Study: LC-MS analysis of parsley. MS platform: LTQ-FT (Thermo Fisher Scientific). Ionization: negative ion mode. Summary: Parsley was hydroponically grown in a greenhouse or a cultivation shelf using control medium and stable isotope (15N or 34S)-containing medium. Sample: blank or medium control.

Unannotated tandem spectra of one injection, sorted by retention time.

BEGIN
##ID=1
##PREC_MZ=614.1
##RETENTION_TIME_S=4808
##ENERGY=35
       m/z  abundance
     262.1         92
     282.0        143
     283.2         88
     315.3        101
     320.1        109
     385.2        603
     462.9        106
     546.9        134
     554.5         97
     567.9        185
     568.6        101
     569.7        159
     570.5        507
     574.1        999
     576.0        168
     585.1        238
     595.9        911
     597.4        140
END

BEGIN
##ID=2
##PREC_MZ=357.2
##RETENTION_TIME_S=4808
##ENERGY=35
       m/z  abundance
     187.1         24
     229.2         32
     243.2         30
     257.1         32
     271.1         22
     285.3         78
     299.3         30
     301.1         22
     313.2         25
     323.3        155
     339.2        999
     341.4        112
END

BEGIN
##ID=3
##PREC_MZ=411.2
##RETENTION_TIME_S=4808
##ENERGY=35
       m/z  abundance
     281.4        355
     318.5         92
     326.7        108
     336.9        113
     339.3        999
     341.4         93
     351.4         99
     355.4        107
     357.3        540
     365.2        256
     367.0        453
     375.2        137
     376.1         86
     380.1        177
     392.7        104
     393.6        187
     394.2         95
     395.4        165
END

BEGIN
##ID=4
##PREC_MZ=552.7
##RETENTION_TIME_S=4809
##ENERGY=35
       m/z  abundance
     203.8        282
     219.8         60
     221.0         54
     221.9        627
     266.0         68
     373.3         42
     444.4         50
     456.2        999
     457.3        316
     473.0         45
     487.4         54
     506.5         44
     507.4         57
     508.4        105
     514.5        151
     516.0        165
     534.4        141
     544.3        150
END

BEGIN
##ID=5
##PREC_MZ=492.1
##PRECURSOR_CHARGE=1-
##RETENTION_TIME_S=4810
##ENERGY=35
       m/z  abundance
     445.4         93
     446.3         37
     454.3        407
     455.2        297
     456.2        999
     473.6         24
END

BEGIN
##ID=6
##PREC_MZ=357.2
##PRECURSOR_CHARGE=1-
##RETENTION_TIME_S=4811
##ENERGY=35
       m/z  abundance
     201.2         37
     215.2         71
     229.0         54
     243.2         24
     255.2         23
     257.2         20
     271.0         28
     285.4         39
     297.3         37
     299.4         22
     311.1         72
     313.2         33
     315.4         31
     321.4         25
     323.3        112
     339.3        999
     341.3        130
END

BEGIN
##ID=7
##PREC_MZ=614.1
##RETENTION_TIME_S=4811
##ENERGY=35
       m/z  abundance
     227.1        201
     264.0        122
     327.3        185
     415.1        247
     424.2        167
     509.2        213
     529.5        148
     539.3        148
     555.8        292
     568.1        999
     570.9        172
     578.8        483
     590.3        438
     592.6        522
     595.3        400
     596.6        193
     598.4        109
     614.2        601
END

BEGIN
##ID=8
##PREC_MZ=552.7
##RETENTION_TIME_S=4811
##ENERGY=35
       m/z  abundance
     203.8        165
     219.9        102
     221.9        615
     454.5        105
     455.5         41
     456.2        999
     457.4        112
     460.2         66
     480.4         39
     508.3         73
     514.0         40
     514.6         45
     515.3         42
     516.2        232
     517.0         51
     534.3         32
     535.1         35
     553.0         51
END

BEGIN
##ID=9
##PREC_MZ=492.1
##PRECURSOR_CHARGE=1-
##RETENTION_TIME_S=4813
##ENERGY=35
       m/z  abundance
     399.3         24
     445.5        100
     446.5         29
     454.3        405
     455.3        314
     456.3        999
     473.6         28
     474.3         25
END

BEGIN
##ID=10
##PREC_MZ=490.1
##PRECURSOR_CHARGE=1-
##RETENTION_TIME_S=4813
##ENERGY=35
       m/z  abundance
     443.0         23
     452.3         21
     453.3         36
     454.3        999
     471.5         27
END

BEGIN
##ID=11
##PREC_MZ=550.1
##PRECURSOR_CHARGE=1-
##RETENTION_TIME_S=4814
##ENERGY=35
       m/z  abundance
     203.8        251
     219.9         73
     221.8        874
     295.2         41
     399.2         33
     448.4         41
     454.3        167
     455.6        105
     456.3        999
     484.1         55
     489.3         32
     506.0        159
     506.7         43
     507.5         91
     510.0         85
     516.3        276
     533.8        172
     535.1         39
END

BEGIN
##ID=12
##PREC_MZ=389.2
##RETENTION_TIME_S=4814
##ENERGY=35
       m/z  abundance
     157.1         24
     191.1         25
     205.3         28
     219.1        110
     289.4         28
     343.2        176
     345.2         71
     353.1         23
     357.4         20
     371.4        999
     372.4        159
     373.3        207
END

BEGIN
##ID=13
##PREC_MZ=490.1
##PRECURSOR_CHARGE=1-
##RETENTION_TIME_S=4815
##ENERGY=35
       m/z  abundance
     443.3         32
     444.2         22
     453.1         30
     454.2        999
END

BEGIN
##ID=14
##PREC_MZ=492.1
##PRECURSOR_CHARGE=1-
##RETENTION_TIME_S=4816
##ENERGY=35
       m/z  abundance
     445.4        120
     446.3         36
     454.2        492
     455.4        384
     456.3        999
     473.6         46
END

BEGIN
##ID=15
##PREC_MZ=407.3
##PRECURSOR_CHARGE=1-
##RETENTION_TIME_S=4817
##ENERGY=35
       m/z  abundance
     311.0         62
     329.4         70
     343.4        181
     361.1        118
     389.3        999
END

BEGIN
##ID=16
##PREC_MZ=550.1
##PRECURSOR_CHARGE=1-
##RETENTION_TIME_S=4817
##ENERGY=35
       m/z  abundance
     202.9         50
     203.9        163
     219.9         53
     221.3        129
     221.9        760
     273.4         66
     284.8         46
     427.0         39
     454.5        143
     456.2        999
     464.1         41
     471.9         42
     507.3        187
     508.1         84
     514.3        314
     516.3        382
     534.2        169
     534.8         70
END

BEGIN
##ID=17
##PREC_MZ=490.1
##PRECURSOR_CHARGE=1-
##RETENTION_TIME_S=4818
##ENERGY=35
       m/z  abundance
     443.3         32
     444.2         29
     445.2         25
     452.3         25
     454.2        999
     472.3         26
END

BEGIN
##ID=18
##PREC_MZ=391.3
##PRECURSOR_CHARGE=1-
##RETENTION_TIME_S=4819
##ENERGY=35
       m/z  abundance
     305.3         42
     313.0         26
     322.9         21
     327.3        210
     337.2        142
     345.3        999
     347.3         61
     353.5         23
     372.6         53
     373.3        223
     374.2         62
     376.2         26
END

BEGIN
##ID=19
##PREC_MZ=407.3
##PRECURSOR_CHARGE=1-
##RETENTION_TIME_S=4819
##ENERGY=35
       m/z  abundance
     311.0         57
     329.3         56
     343.4        165
     361.2        127
     389.4        999
END

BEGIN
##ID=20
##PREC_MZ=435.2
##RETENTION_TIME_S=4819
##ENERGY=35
       m/z  abundance
     226.9        152
     266.1        103
     283.4        104
     321.3        103
     345.3        102
     355.3        174
     359.4        103
     388.4        509
     389.3        577
     393.1        202
     399.3        386
     400.1        177
     407.3        323
     416.8        999
     418.9        105
     420.3        174
     425.6        145
     434.9        173
END

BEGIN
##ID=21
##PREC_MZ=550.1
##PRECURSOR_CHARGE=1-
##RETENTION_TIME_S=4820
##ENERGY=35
       m/z  abundance
     204.0         64
     220.0        141
     221.9        755
     254.0         45
     256.3         61
     260.2         46
     454.4         94
     456.2        999
     467.4         66
     484.9         43
     494.5         88
     506.2        190
     507.1        107
     514.4        120
     516.2        230
     533.7         62
     534.4        110
     535.2        100
END

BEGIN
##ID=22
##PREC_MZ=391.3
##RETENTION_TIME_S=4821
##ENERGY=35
       m/z  abundance
     287.1         21
     291.3         29
     318.7         36
     327.3        216
     337.2        131
     345.2        999
     346.4         27
     347.2         53
     348.1         22
     355.2         29
     372.5         50
     373.4        273
     376.4         25
END

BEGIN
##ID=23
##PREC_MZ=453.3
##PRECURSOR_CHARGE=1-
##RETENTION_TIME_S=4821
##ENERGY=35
       m/z  abundance
     407.4        999
     435.1         68
END

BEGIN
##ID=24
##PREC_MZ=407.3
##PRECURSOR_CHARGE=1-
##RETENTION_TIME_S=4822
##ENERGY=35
       m/z  abundance
     311.0         78
     329.4         67
     343.3        207
     361.2        109
     389.4        999
END

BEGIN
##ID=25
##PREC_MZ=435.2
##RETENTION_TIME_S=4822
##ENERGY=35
       m/z  abundance
     173.2        112
     215.1        140
     257.2        161
     284.1        136
     336.2         94
     353.2        121
     355.4        219
     357.4        508
     367.0        107
     371.4        380
     377.1        246
     388.7        253
     389.4         98
     399.3        152
     416.6        842
     417.3        999
     420.4        355
     435.0        129
END

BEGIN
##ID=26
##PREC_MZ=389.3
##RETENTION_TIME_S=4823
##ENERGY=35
       m/z  abundance
     157.1         47
     191.2         21
     205.1         26
     219.2         84
     295.2         31
     297.4         21
     339.4         44
     343.3        183
     353.2         24
     355.5         32
     357.1         27
     371.3        999
     372.4        212
     373.5        126
END

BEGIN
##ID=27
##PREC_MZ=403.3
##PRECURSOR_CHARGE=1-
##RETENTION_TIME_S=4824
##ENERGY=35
       m/z  abundance
     341.4        249
     359.3        999
     386.5         46
     387.3        233
END

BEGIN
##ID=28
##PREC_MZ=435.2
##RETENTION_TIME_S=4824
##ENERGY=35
       m/z  abundance
     220.1        199
     291.1        244
     311.2        258
     346.4        457
     367.2        261
     371.5        364
     373.4        224
     377.4        204
     389.0        840
     391.2        692
     393.0        308
     399.0        420
     399.7        491
     401.3        218
     413.1        207
     417.1        999
     418.1        344
     426.0        287
END

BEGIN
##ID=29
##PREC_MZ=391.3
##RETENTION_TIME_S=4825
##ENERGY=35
       m/z  abundance
     327.4        252
     337.3        235
     345.3        999
     347.2         91
     348.1         24
     353.5         23
     373.4        286
     374.4         24
END

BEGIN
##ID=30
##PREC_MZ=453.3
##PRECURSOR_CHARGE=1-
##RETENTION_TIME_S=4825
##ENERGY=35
       m/z  abundance
     407.4        999
     435.1         78
END

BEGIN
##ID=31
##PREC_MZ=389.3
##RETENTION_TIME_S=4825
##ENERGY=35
       m/z  abundance
     171.1         36
     173.0         30
     185.3         31
     191.0         35
     205.2         21
     219.1        110
     227.4         21
     293.1         20
     311.3         37
     325.2         41
     343.1        182
     345.1         41
     353.2         76
     371.3        999
     372.4        198
     373.4        172
     389.2         25
END

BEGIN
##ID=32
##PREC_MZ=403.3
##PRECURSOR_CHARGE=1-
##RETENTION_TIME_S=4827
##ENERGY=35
       m/z  abundance
     229.2         50
     241.8         22
     313.3         57
     339.3        999
     343.4         31
     354.7         62
     357.1        867
     359.1         31
     360.1         21
     361.2         60
     367.1         23
     385.3        358
     386.0         53
     387.4        170
END

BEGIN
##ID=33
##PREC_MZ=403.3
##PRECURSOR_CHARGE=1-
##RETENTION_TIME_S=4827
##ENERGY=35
       m/z  abundance
     291.6         21
     301.5         24
     341.4        270
     359.2        999
     387.3        243
     388.6         24
     389.5         22
END

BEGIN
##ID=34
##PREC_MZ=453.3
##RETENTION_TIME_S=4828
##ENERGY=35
       m/z  abundance
     407.4        999
     435.2         68
END

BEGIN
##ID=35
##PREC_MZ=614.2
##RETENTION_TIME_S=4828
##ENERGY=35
       m/z  abundance
     298.5        167
     394.5        183
     425.1        162
     456.1        226
     478.7         93
     485.6        103
     513.4        111
     517.2        245
     525.1         88
     546.3        190
     551.2        162
     568.1        880
     569.5        275
     578.0        460
     579.1        126
     595.5        251
     596.4        999
     599.9         92
END

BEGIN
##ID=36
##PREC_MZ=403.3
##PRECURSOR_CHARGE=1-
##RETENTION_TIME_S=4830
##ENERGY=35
       m/z  abundance
     151.1         26
     172.8         27
     190.9         36
     229.3         28
     247.3         33
     313.4         82
     326.9         32
     335.1         59
     339.3        983
     357.1        999
     357.9         45
     359.2         56
     367.3         32
     369.1         25
     372.9         33
     385.2        470
     387.5        178
     403.0         70
END

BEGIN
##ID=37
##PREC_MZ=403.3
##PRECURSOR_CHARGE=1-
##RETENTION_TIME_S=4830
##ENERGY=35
       m/z  abundance
     340.7         34
     341.4        358
     343.3         21
     359.3        999
     387.3        404
     388.3         28
END

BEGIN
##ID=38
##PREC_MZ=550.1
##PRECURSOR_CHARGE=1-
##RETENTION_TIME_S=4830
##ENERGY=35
       m/z  abundance
     167.0         27
     201.8         93
     219.9        594
     251.1         28
     317.0         36
     391.0         88
     423.2         45
     454.3        999
     460.4         23
     462.2         60
     493.5         36
     502.7         32
     504.3        135
     506.3         27
     514.3        282
     531.0         23
     532.2         66
     535.3         50
END

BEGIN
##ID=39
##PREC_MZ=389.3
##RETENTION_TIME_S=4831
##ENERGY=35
       m/z  abundance
     191.1         24
     205.1         30
     219.1         31
     343.2         80
     353.4         30
     371.3        999
     372.4         98
     373.5         90
     389.2         20
END

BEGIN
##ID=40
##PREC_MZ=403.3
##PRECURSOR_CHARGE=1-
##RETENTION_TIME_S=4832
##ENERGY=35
       m/z  abundance
     185.1         29
     188.9         25
     205.2         36
     271.2         21
     307.5         24
     317.4         21
     323.3         40
     328.5         28
     339.3        995
     357.2        999
     358.7         30
     367.4         50
     373.2         28
     383.0         20
     385.2        380
     387.3        164
     397.2         80
     403.1         41
END

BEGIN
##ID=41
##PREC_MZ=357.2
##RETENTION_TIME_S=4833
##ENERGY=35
       m/z  abundance
     185.2         22
     229.1         37
     241.0         31
     243.2         49
     257.3         42
     259.2         24
     271.2         47
     273.3         27
     283.1         30
     285.4         64
     299.1         35
     312.9         21
     313.7         21
     315.2         23
     321.2         23
     323.4        155
     339.3        999
     341.2        109
END

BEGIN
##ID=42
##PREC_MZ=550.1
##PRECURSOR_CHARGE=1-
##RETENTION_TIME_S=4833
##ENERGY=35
       m/z  abundance
     201.9        172
     219.9        814
     328.0         52
     368.4         22
     452.3         36
     454.3        999
     458.6         33
     477.6         45
     478.3         40
     501.0         38
     502.6         25
     504.1         92
     506.2         36
     512.4         20
     514.2        450
     531.9         78
     533.0         26
     535.6         35
END

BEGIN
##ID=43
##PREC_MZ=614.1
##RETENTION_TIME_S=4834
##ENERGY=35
       m/z  abundance
     242.0        350
     244.8        326
     281.0        841
     313.3        795
     477.1        208
     511.2        419
     559.9        267
     568.3        491
     569.3        949
     570.0        972
     576.9        206
     582.1        744
     583.7        811
     591.7        217
     595.7        638
     596.3        357
     597.4        235
     613.8        999
END

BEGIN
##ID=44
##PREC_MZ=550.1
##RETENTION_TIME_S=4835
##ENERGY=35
       m/z  abundance
     166.9         28
     201.8        175
     219.9        999
     221.8         48
     271.2         28
     279.8         42
     454.2        935
     461.3         70
     471.0         29
     477.7         36
     488.1         39
     504.4         53
     505.6         55
     514.2        353
     532.3        148
     533.1         28
     535.4         53
     536.2         35
END

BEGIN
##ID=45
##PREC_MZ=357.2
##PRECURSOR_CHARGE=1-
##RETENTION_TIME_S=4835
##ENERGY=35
       m/z  abundance
     203.0         21
     215.3         23
     241.3         21
     243.4         22
     255.1         24
     257.3         23
     271.2         26
     273.3         36
     285.2         31
     297.3         54
     299.4         40
     313.2         43
     315.4         36
     323.3        111
     339.4        999
     341.3        155
END

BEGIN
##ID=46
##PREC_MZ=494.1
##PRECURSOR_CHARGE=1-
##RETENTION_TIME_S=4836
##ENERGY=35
       m/z  abundance
     225.4         30
     227.2         34
     330.0         21
     403.1         23
     425.7         20
     447.4         22
     448.2         24
     449.2         24
     450.4         45
     455.3        113
     456.3        999
     457.2        477
     458.3        770
     475.3        124
     476.2        172
     477.3         50
     478.9         44
     479.5         86
END

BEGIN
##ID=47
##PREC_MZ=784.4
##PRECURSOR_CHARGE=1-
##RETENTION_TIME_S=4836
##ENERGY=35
       m/z  abundance
     298.4         43
     439.0         62
     453.6         90
     454.4        999
     455.3        413
     496.3         26
     727.3         22
     739.0         44
     748.9         27
     749.8         54
     767.7         93
     769.1         29
END

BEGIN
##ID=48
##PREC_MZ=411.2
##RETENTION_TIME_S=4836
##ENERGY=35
       m/z  abundance
     173.8        168
     281.4        115
     305.7        118
     321.6        161
     339.3        999
     343.1        302
     355.1        214
     357.5        251
     359.4        100
     365.0        134
     367.4        806
     368.1         99
     373.3        178
     390.6        445
     392.4        108
     393.3        303
     395.2         97
     411.0         99
END

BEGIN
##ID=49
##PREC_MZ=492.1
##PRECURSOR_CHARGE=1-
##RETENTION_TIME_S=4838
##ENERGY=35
       m/z  abundance
     445.4        115
     446.6         30
     447.4         21
     454.2        448
     455.3        346
     456.3        999
     473.4         44
     474.2         24
END

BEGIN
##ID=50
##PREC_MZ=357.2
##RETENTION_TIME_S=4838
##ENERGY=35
       m/z  abundance
     187.2         28
     215.2         40
     229.3         34
     243.1         25
     257.2         52
     271.3         47
     285.3         46
     287.3         21
     297.5         22
     299.3         51
     313.4         34
     315.2         31
     323.4        109
     339.3        999
     341.4        128
END

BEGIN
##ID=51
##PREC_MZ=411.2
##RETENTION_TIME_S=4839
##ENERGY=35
       m/z  abundance
     289.4        103
     290.8         54
     326.8        154
     339.3        999
     343.3        118
     349.3         60
     355.4        238
     357.2        409
     365.1        179
     367.2        335
     373.1         68
     373.9         56
     376.1         57
     381.2         58
     391.2        126
     391.9         89
     393.2        587
     395.0        117
END

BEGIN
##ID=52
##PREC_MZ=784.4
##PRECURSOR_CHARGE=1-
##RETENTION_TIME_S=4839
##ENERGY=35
       m/z  abundance
     439.4         77
     454.2        999
     455.2        605
     687.8         20
     739.6        171
     749.4        356
     750.0         29
     766.9         30
     767.7         83
     768.6         35
END

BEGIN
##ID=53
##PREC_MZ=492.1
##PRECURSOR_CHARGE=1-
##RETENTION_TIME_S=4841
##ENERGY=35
       m/z  abundance
     343.6         29
     445.5         83
     446.4         23
     454.3        522
     455.3        260
     456.3        999
     474.2         44
END

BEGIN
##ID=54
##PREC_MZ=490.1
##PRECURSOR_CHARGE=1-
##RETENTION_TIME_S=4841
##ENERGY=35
       m/z  abundance
     443.3         33
     444.4         52
     452.3         23
     454.2        999
END

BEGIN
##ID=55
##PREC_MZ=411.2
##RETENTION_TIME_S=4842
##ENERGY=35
       m/z  abundance
     173.3        136
     239.0        101
     271.1        104
     305.1        191
     321.1        100
     329.2         99
     339.4        999
     343.4        118
     349.3        156
     354.1        107
     357.4        505
     365.2        142
     367.3        944
     368.1        121
     375.0        320
     383.7        173
     393.1        685
     395.3        311
END

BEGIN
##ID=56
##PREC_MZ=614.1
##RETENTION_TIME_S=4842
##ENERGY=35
       m/z  abundance
     287.3        495
     327.5        592
     364.1        389
     501.4        297
     517.4        238
     559.5        685
     567.7        888
     568.4        377
     569.5        910
     570.4        999
     571.4        296
     573.0        992
     577.5        226
     578.4        759
     596.1        234
     597.1        267
     604.6        862
     605.2        670
END

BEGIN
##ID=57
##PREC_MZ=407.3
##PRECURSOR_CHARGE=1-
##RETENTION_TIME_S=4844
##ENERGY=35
       m/z  abundance
     311.0         66
     329.4         38
     343.3        197
     360.7         24
     361.3         52
     389.4        999
END

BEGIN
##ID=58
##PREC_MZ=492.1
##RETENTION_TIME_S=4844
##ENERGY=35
       m/z  abundance
     445.4        123
     446.5         44
     454.2        322
     455.3        334
     456.4        999
     473.1         26
     474.2         52
     475.1         21
END

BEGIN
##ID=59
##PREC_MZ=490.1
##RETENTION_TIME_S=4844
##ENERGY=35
       m/z  abundance
     443.2         26
     444.0         21
     454.3        999
     472.1         31
END

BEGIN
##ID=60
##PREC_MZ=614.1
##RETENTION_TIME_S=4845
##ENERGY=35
       m/z  abundance
     413.1        137
     482.1        627
     514.8        994
     518.4        230
     523.1        239
     526.9        234
     545.5        536
     549.7        139
     552.8        305
     559.7        493
     567.3        231
     568.0        999
     569.1        179
     573.9        199
     577.0        217
     587.5        300
     595.7        259
     596.3        187
END

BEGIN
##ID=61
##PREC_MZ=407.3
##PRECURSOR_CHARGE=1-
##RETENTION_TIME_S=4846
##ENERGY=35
       m/z  abundance
     311.1         94
     325.3         25
     329.4         92
     343.4        225
     361.1        125
     389.4        999
END

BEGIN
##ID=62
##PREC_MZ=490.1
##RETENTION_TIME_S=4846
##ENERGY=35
       m/z  abundance
     451.9         26
     454.2        999
END

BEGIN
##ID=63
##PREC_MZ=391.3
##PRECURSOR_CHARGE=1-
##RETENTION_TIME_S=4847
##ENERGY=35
       m/z  abundance
     327.4        159
     337.3         94
     345.2        999
     347.0         48
     373.3        258
     374.6         24
     375.4         40
END

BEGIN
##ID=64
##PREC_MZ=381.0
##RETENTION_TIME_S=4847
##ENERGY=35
       m/z  abundance
     119.0        247
     169.0        236
     293.3        145
     309.2        116
     312.5        471
     319.4        230
     334.7        307
     335.7        140
     337.1        104
     337.8        192
     343.5         96
     344.7        174
     346.2        110
     361.0        293
     362.1        157
     363.3        999
     365.3         98
     381.1        213
END

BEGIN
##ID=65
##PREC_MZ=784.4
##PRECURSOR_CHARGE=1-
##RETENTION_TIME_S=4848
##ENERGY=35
       m/z  abundance
     411.4         36
     439.4         64
     440.3         27
     454.2        999
     455.3        365
     711.0         23
     738.9         93
     748.7         52
     749.7        107
     754.8         31
     765.0         38
     767.6         49
     768.6         32
END

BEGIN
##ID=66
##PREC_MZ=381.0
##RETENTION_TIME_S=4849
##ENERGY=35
       m/z  abundance
     119.1        228
     168.9        197
     209.7        171
     223.1        181
     224.8        159
     231.0        915
     240.0        124
     271.0        136
     284.9        191
     335.1        440
     337.2        523
     345.2        235
     358.0        140
     361.1        386
     362.5        335
     363.3        999
     371.3        123
     381.1        492
END

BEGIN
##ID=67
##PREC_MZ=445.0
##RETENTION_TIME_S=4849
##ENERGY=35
       m/z  abundance
     381.1        999
     389.6         25
     399.4         31
END

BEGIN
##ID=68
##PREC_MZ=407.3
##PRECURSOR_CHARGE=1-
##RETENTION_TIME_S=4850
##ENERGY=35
       m/z  abundance
     310.9         81
     325.5         28
     329.4         56
     343.4        210
     361.3         91
     389.4        999
END

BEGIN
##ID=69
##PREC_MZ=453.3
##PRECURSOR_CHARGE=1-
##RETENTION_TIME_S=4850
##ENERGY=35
       m/z  abundance
     407.4        999
     435.2         67
END

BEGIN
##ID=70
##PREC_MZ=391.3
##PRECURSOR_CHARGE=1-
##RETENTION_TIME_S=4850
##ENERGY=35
       m/z  abundance
     207.2         26
     299.4         68
     305.1         67
     323.0         26
     327.3        235
     337.3         74
     345.2        999
     347.2         45
     355.4         21
     372.5         62
     373.4        233
     374.5         23
     391.4         20
END

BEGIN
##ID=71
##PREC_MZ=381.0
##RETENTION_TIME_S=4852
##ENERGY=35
       m/z  abundance
     118.9        364
     169.1        193
     181.2        165
     231.0        201
     267.3         83
     271.6        103
     295.1        144
     319.2        238
     333.2        102
     335.3        396
     336.6        188
     337.4        109
     344.2         79
     345.4        272
     361.1        253
     362.4        250
     363.5        999
     365.3        130
END

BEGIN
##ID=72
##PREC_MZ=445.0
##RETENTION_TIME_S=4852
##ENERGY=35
       m/z  abundance
     381.1        999
     388.4         20
END

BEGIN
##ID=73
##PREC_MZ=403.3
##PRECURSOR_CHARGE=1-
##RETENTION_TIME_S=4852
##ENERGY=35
       m/z  abundance
     150.9         20
     341.4        332
     359.2        999
     361.4         53
     369.2         22
     387.3        478
     389.5         38
END

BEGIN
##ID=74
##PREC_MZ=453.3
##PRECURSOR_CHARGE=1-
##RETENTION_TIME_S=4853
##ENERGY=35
       m/z  abundance
     391.5         24
     407.4        999
     435.2         75
END
